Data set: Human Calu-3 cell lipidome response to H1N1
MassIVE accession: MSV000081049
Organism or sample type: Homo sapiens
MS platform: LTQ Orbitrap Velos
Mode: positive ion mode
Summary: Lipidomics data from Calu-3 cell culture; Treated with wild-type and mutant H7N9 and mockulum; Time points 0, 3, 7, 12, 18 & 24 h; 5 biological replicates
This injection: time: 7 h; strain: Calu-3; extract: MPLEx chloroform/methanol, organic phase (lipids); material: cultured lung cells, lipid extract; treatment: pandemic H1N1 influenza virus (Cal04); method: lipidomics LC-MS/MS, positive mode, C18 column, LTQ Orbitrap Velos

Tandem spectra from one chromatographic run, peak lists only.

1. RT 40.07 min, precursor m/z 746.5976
major (25-100%): 183.991
moderate (5-25%): 605.680	728.456	729.486	547.320
minor (0-5%): 687.638	390.323	661.686	185.028	357.351	552.457

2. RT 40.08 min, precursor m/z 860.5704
major (25-100%): 184.071
moderate (5-25%): 264.265	773.505	207.995	185.076
minor (0-5%): 823.260	652.435	653.550	213.794	783.957	263.255	321.303	258.196	319.794

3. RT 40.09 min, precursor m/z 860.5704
major (25-100%): 842.569	773.675	675.537
moderate (5-25%): 518.598	184.055	843.197	775.280	536.645	699.353	677.644	771.659	847.154	802.546	612.514

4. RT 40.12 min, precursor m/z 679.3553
major (25-100%): 662.523	184.035	661.593
moderate (5-25%): 644.611	593.423	619.490	185.998	594.341	634.901	660.624	507.334	530.544	596.643	621.129

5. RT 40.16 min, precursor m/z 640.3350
major (25-100%): 584.357	622.382
moderate (5-25%): 528.187	623.371	541.121	631.413	582.556	578.448	604.305	533.104	583.344	596.138	532.301	577.225

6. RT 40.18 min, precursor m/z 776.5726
major (25-100%): 184.005	758.553
moderate (5-25%): 591.430	759.604	652.640	673.393	647.299	504.491	716.686	760.698	604.385	494.453	588.600	692.137

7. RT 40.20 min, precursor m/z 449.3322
major (25-100%): 393.082	431.277
moderate (5-25%): 389.195	385.329	364.041	413.077	353.383	391.336	295.140	215.126	403.233
minor (0-5%): 264.208	422.430	270.026

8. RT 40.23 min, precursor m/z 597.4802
major (25-100%): 311.297	313.265
moderate (5-25%): 579.383	576.889	553.033	537.367	580.348	509.159	343.205	309.228	457.369	351.260
minor (0-5%): 157.046	201.249

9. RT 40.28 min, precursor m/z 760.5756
major (25-100%): 184.004	742.666
moderate (5-25%): 619.690	522.477	743.636	505.234
minor (0-5%): 575.658	283.034	504.456	700.626	547.449	601.619	281.151	496.519

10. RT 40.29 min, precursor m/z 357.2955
major (25-100%): 316.854	115.037	267.964
moderate (5-25%): 326.849	287.004	339.340	227.922
minor (0-5%): 317.857	268.991	133.048	237.919	298.843	95.084	128.951

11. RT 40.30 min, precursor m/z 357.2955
major (25-100%): 245.090	115.035
moderate (5-25%): 339.220	132.970	227.145	113.128	312.983
minor (0-5%): 340.144	299.051	271.809	231.004	348.700	297.065	239.163

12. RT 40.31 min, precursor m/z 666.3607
major (25-100%): 621.300	184.070	509.178	433.149
moderate (5-25%): 279.110	453.116	223.049	311.291	335.171	98.094	271.203	325.984	99.085	191.931

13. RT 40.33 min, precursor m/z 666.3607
major (25-100%): 621.309
moderate (5-25%): 649.499	648.707	311.291
minor (0-5%): 647.755	542.610	622.117	603.441	630.813	658.119	610.275	608.703

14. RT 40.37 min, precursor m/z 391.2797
major (25-100%): 279.113	148.959	261.093
moderate (5-25%): 113.088	166.967	71.085	373.150
minor (0-5%): 374.249	251.063

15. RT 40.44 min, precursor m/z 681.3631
major (25-100%): 663.294	621.377	596.062
moderate (5-25%): 623.458	369.019	486.992	667.045	645.241	626.967	496.452	557.669	637.251	664.094	184.081

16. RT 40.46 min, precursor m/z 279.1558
major (25-100%): 205.080	261.290	148.995
moderate (5-25%): 167.033	243.128
minor (0-5%): 221.211	237.143	218.952	251.189	262.222	203.028	233.191	250.122

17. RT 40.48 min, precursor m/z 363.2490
major (25-100%): 247.016	345.269	99.077
moderate (5-25%): 265.112	148.999
minor (0-5%): 307.192	346.342	327.278	195.141	177.216	247.888	335.236	305.128	233.014

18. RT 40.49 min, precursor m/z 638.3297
major (25-100%): 582.237	526.175
moderate (5-25%): 581.234	393.080	525.170	394.084
minor (0-5%): 337.018	470.114	375.216	529.562	338.022	444.382	96.035	352.767

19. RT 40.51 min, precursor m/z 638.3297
major (25-100%): 582.272
moderate (5-25%): 581.262	621.381
minor (0-5%): 620.219	526.264	553.237

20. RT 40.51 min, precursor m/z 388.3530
major (25-100%): 388.352	122.095	105.069

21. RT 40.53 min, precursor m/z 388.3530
major (25-100%): 388.351	122.049	371.286
moderate (5-25%): 105.031	370.362	328.106
minor (0-5%): 330.013	302.999	352.149	365.962	349.962	263.797	290.127	230.045

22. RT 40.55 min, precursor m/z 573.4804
major (25-100%): 555.285	513.473	556.305	319.313	564.484	514.563	317.218	529.288	531.486	311.291	263.281
moderate (5-25%): 515.547	337.209	468.698

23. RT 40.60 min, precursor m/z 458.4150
major (25-100%): 458.414	174.146	325.306
moderate (5-25%): 116.105	156.136
minor (0-5%): 98.095	440.406

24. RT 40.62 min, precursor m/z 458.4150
major (25-100%): 325.380	441.383	174.115
moderate (5-25%): 440.356	449.982	326.383	422.279
minor (0-5%): 398.141	373.022	429.064	359.104	156.183	381.124	384.381

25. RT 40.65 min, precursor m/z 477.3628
major (25-100%): 460.383	459.437
moderate (5-25%): 419.239	391.932	468.233	403.289	370.130	407.866	435.302	433.141	450.117	431.118	416.938	468.924

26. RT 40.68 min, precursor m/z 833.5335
major (25-100%): 184.071
moderate (5-25%): 746.468	185.075	650.509
minor (0-5%): 305.767	705.581	759.411	307.828	94.943	452.158	273.227	385.447	381.024	667.852

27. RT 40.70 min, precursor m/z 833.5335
major (25-100%): 746.568	774.567
moderate (5-25%): 748.292	815.834	648.600	184.123	749.043	356.099	710.791	713.794	521.142	503.325	790.894	530.234

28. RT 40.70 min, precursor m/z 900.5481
major (25-100%): 184.071	815.467
moderate (5-25%): 286.987	680.452	463.215	654.298	419.737	550.846	159.070	128.830	576.170	793.828	249.916	343.931

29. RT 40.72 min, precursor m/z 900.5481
major (25-100%): 815.577	882.808	841.694	882.032
moderate (5-25%): 715.767	883.730	286.983	780.648	813.572	840.433	309.142	459.296	816.581	628.601

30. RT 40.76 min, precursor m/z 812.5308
major (25-100%): 725.593	207.897	605.584	714.701	627.669	756.463	794.628	184.070
moderate (5-25%): 754.464	795.511	753.592	767.668	594.273	710.945

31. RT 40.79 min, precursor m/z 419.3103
major (25-100%): 275.099	127.082	293.142
moderate (5-25%): 148.965	85.082
minor (0-5%): 401.251	261.171	289.144

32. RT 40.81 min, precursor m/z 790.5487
major (25-100%): 605.605	731.550
moderate (5-25%): 184.065	772.618	703.568	591.450	773.576	649.579	746.279	730.330	729.405	456.095	536.331	341.423

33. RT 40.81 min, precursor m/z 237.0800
major (25-100%): 116.967	195.033
moderate (5-25%): 134.977
minor (0-5%): 152.987	237.080

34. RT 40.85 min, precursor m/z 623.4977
major (25-100%): 184.071
moderate (5-25%): 435.153	185.074	434.151	511.183	272.206	95.084	223.048	337.269	147.115	133.099	433.150	121.100	224.052

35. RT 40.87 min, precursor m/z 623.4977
major (25-100%): 337.259	567.241	511.275
moderate (5-25%): 184.058	566.249	510.343	606.431	565.270	605.247	269.219	336.269	435.246	272.236
minor (0-5%): 242.209

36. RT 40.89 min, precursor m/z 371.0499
major (25-100%): 355.049	259.117	328.980	241.151
moderate (5-25%): 146.981	128.996	353.208	195.028	354.406
minor (0-5%): 311.130	268.303	295.075	282.993	110.989

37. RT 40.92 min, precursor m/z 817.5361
major (25-100%): 184.071	313.270	407.250	120.964	385.268	505.226
moderate (5-25%): 433.226	507.241	459.244	194.999	185.075	457.225	597.539	351.007

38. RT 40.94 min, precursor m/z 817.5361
major (25-100%): 505.293	799.582	433.178
moderate (5-25%): 459.436	758.624	479.272	757.696	632.564	507.373	481.269	744.191	462.291	800.584	434.115

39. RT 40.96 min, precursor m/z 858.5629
major (25-100%): 771.535	673.707	840.692	841.559	184.053	799.675	826.672
moderate (5-25%): 598.619	738.730	821.475	576.484	641.370	591.051	607.457

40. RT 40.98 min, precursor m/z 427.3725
major (25-100%): 111.043	101.058	129.053
moderate (5-25%): 165.089
minor (0-5%): 147.063	229.000	210.987	237.018	133.134	391.909	213.795	325.085

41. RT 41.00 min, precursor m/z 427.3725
major (25-100%): 269.168
moderate (5-25%): 287.245	409.383	129.000
minor (0-5%): 111.040	410.283	367.231

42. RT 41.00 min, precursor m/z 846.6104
major (25-100%): 184.071
moderate (5-25%): 663.486	185.075	787.468
minor (0-5%): 661.600	146.979	134.026	572.043	510.428	331.251	371.269	819.308	212.004	184.917

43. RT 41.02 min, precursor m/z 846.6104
major (25-100%): 787.553	828.608	661.745
moderate (5-25%): 562.144	759.498	829.642	803.887	810.724	184.011	761.691	726.320	782.957	628.527	802.568

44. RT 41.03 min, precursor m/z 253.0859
major (25-100%): 168.982	108.925	229.920	116.966	195.033	132.961
moderate (5-25%): 126.935	193.000	95.084	150.954	239.915	211.028	109.100	196.168

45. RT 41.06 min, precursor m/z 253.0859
major (25-100%): 194.989	235.123	211.019	59.073	193.025
moderate (5-25%): 217.193	207.258	169.038	111.094	225.213	236.115	177.095
minor (0-5%): 151.069	174.972

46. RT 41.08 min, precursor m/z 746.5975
major (25-100%): 183.988
moderate (5-25%): 605.570	728.644	729.481	364.337	547.414
minor (0-5%): 383.212	184.994	661.155	561.697	686.516	687.509	685.671	478.695

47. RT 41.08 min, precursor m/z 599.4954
major (25-100%): 95.084	109.100	123.115	121.099	263.233	135.115	93.069	107.084
moderate (5-25%): 133.100	175.145	149.130	137.131	161.130	97.100

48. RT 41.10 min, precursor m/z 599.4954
major (25-100%): 581.435	319.223	590.693	582.413	263.250	541.388	538.752	245.207	563.177	525.555
moderate (5-25%): 543.483	175.044	411.738	523.410

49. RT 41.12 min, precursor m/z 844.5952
major (25-100%): 826.696	659.646	184.104
moderate (5-25%): 502.558	682.706	520.597	510.537	785.607	282.921	759.791	808.863	827.606	744.630	504.379

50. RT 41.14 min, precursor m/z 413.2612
major (25-100%): 413.262	395.293	301.052
moderate (5-25%): 255.154	269.186	396.308	355.097	129.026	325.165	353.287	273.156	115.047	287.288	394.347

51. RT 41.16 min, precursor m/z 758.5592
major (25-100%): 740.562	183.993
moderate (5-25%): 429.145	280.943	503.228	699.620	741.428	504.151	673.630	282.067	617.654	700.607
minor (0-5%): 722.672	415.102

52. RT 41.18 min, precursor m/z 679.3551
major (25-100%): 184.071	185.074
moderate (5-25%): 186.075	133.084
minor (0-5%): 291.228	174.889	180.157	515.784	282.805	296.994	527.546	106.933	593.407	113.993

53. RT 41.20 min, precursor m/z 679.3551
major (25-100%): 662.517	661.460	184.059
moderate (5-25%): 623.381	660.604	619.308	483.097	617.444	184.946	618.451	563.501	548.107	607.353	596.910

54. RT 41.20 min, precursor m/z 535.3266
major (25-100%): 423.203
moderate (5-25%): 479.264	367.141

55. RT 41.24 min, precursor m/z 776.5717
major (25-100%): 758.582	183.996
moderate (5-25%): 591.669
minor (0-5%): 716.395	767.514	184.998	755.242	717.991	538.694	598.529	692.216	653.781	280.757	733.025

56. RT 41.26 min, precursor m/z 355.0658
major (25-100%): 267.000	337.269
moderate (5-25%): 103.136	338.289	175.038	285.102	255.216	311.107	299.262	327.301	113.102	295.273	268.027
minor (0-5%): 309.298

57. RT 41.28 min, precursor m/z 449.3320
major (25-100%): 431.310
moderate (5-25%): 393.256	432.197	433.106	347.325	389.399	184.066	363.396	367.671	403.369	289.134	406.097	356.339	277.274

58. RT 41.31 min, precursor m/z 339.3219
major (25-100%): 95.084	109.100	97.100	123.115	267.265	111.115
moderate (5-25%): 137.131	249.254	151.146	125.131	165.162
minor (0-5%): 135.115	247.239	179.177

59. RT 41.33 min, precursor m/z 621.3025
major (25-100%): 621.301	509.178	433.148
moderate (5-25%): 271.202	279.111	453.117	335.173	223.049	215.140
minor (0-5%): 565.241	159.078	377.086	243.171	213.161

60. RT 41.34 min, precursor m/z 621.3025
major (25-100%): 565.225	621.309	509.173
moderate (5-25%): 335.117	271.132	433.145	241.121
minor (0-5%): 453.194	279.149	215.085	243.091

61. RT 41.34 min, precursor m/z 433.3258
major (25-100%): 98.983	210.947
moderate (5-25%): 208.950
minor (0-5%): 320.915	322.911	212.944

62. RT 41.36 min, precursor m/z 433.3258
major (25-100%): 320.894	322.888
moderate (5-25%): 318.880	293.160	210.829	275.157	415.273	141.051	307.190	322.037	289.123	208.959
minor (0-5%): 323.900	127.081

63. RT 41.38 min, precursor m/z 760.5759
major (25-100%): 184.015	742.607	619.603
moderate (5-25%): 496.307	522.418	575.607
minor (0-5%): 743.470	601.649	505.178	504.394	547.342	700.435	281.114	283.044

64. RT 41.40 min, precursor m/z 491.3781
major (25-100%): 473.431	431.358
moderate (5-25%): 406.185	433.222	474.433	463.419	481.978	446.768	456.270	432.342	341.213	482.989	398.353	403.184

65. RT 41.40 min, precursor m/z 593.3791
major (25-100%): 104.106	184.071
moderate (5-25%): 195.033	105.109
minor (0-5%): 196.883	471.562	152.080	581.296	254.142	338.726	182.926	93.017

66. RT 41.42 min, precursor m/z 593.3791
major (25-100%): 533.576	575.519	576.435	584.214	574.642	585.028	535.102	537.185	577.187
moderate (5-25%): 563.682	437.378	505.319	506.650	585.724

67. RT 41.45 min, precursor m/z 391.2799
major (25-100%): 279.102	148.942	113.045
moderate (5-25%): 261.162	166.937	71.084	373.289
minor (0-5%): 251.009	374.217

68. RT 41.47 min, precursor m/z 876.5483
major (25-100%): 791.532	858.453	817.784	789.707	691.855	867.556	816.461	756.599
moderate (5-25%): 859.266	862.880	577.370	845.907	519.455	849.663

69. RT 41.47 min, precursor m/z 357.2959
major (25-100%): 316.854	287.003	267.964	115.038	285.006
moderate (5-25%): 326.849	268.992	286.006	227.922	288.004
minor (0-5%): 266.995	317.855	270.972	298.842

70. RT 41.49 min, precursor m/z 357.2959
major (25-100%): 245.112	339.198	115.001
moderate (5-25%): 132.905	227.162	269.000	340.299	283.319	113.154	313.137	329.160	297.219
minor (0-5%): 341.048	315.189

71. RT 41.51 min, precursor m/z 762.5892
major (25-100%): 744.632	577.591	184.017
moderate (5-25%): 745.656	621.604
minor (0-5%): 185.016	677.532	622.570	506.237

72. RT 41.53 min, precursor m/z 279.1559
major (25-100%): 205.023	261.158	149.005
moderate (5-25%): 167.167	223.069	243.206	233.185	237.260	219.071	113.119	250.943
minor (0-5%): 221.225	125.165	123.106

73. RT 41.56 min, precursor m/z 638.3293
major (25-100%): 582.238	526.176
moderate (5-25%): 581.234	525.173	393.079	394.083
minor (0-5%): 337.018	283.261	184.072	338.021	470.113	311.292	133.084

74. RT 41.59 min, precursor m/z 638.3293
major (25-100%): 582.298
moderate (5-25%): 621.423	581.296
minor (0-5%): 526.174	620.578	382.167	578.344

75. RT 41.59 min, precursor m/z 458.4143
major (25-100%): 325.306	458.414	174.146
moderate (5-25%): 156.136
minor (0-5%): 440.404

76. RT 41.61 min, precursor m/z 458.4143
major (25-100%): 325.270
moderate (5-25%): 174.181	441.336	440.389
minor (0-5%): 326.310

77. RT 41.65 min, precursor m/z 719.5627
major (25-100%): 184.059	701.526
moderate (5-25%): 702.556	463.309	578.633
minor (0-5%): 185.056	675.594	604.504	659.349	646.460	683.348	661.423	621.560	645.570

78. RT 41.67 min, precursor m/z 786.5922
major (25-100%): 184.005	768.629	645.625	786.600
moderate (5-25%): 644.721	520.362	727.709	522.398	750.499	699.644	627.750	769.536	772.332	561.456

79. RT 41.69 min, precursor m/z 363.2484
major (25-100%): 247.038
moderate (5-25%): 265.107	99.091	345.159	148.925	346.220	303.045	317.382
minor (0-5%): 195.119	327.310	321.308	307.091	331.190	257.247

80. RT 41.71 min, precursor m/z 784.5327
major (25-100%): 184.071
moderate (5-25%): 339.284	643.520	625.510	601.507	357.295
minor (0-5%): 207.995	265.248	203.176	361.270	146.980	91.053	109.100	95.084

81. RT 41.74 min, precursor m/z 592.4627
major (25-100%): 104.106	592.461
moderate (5-25%): 184.071
minor (0-5%): 124.998

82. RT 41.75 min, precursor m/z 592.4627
major (25-100%): 574.573	575.421	584.247
moderate (5-25%): 505.436	573.788	557.535	570.509	548.205	535.441	392.236	506.817	534.481	567.655	532.531

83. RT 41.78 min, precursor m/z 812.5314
major (25-100%): 605.615	208.034	725.616	627.563	714.637	794.620	753.565
moderate (5-25%): 756.420	505.404	645.730	795.540	528.314	545.334	184.120

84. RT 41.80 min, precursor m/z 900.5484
major (25-100%): 184.071
moderate (5-25%): 326.056	718.794	398.024	101.979	240.250	470.843	407.423	343.035	249.875	120.868

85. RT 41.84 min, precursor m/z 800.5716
major (25-100%): 741.532	782.578	184.027	580.496
moderate (5-25%): 740.754	617.646	783.471	764.791	620.456	594.626	615.628	677.832	532.331	464.568

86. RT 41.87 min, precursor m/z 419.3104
major (25-100%): 275.114	127.057	293.217	148.970
moderate (5-25%): 401.331
minor (0-5%): 261.173	289.238	141.145

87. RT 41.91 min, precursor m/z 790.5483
major (25-100%): 605.598	435.224	463.251	772.586	649.369	773.646	183.982	730.540	591.520
moderate (5-25%): 731.561	747.700	353.178	672.520	525.439

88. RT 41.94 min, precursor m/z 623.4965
major (25-100%): 184.071
moderate (5-25%): 95.084	91.053	185.074	435.153	434.151	121.100	109.100	119.084	93.069	147.115	117.068	105.069	133.099

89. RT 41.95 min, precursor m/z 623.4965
major (25-100%): 339.231	337.217	567.264	511.203
moderate (5-25%): 605.390	566.298	183.962	549.422	241.173	510.154	271.304	267.170	563.375	606.312

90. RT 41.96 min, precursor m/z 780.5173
major (25-100%): 184.071	597.477
moderate (5-25%): 721.468	146.979	185.075
minor (0-5%): 720.384	186.075	562.240	780.514

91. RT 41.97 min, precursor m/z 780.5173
major (25-100%): 721.520
moderate (5-25%): 597.646	762.480	763.637	737.554	184.032
minor (0-5%): 720.600	639.607	627.100	722.750	562.399	637.875	724.623	656.754
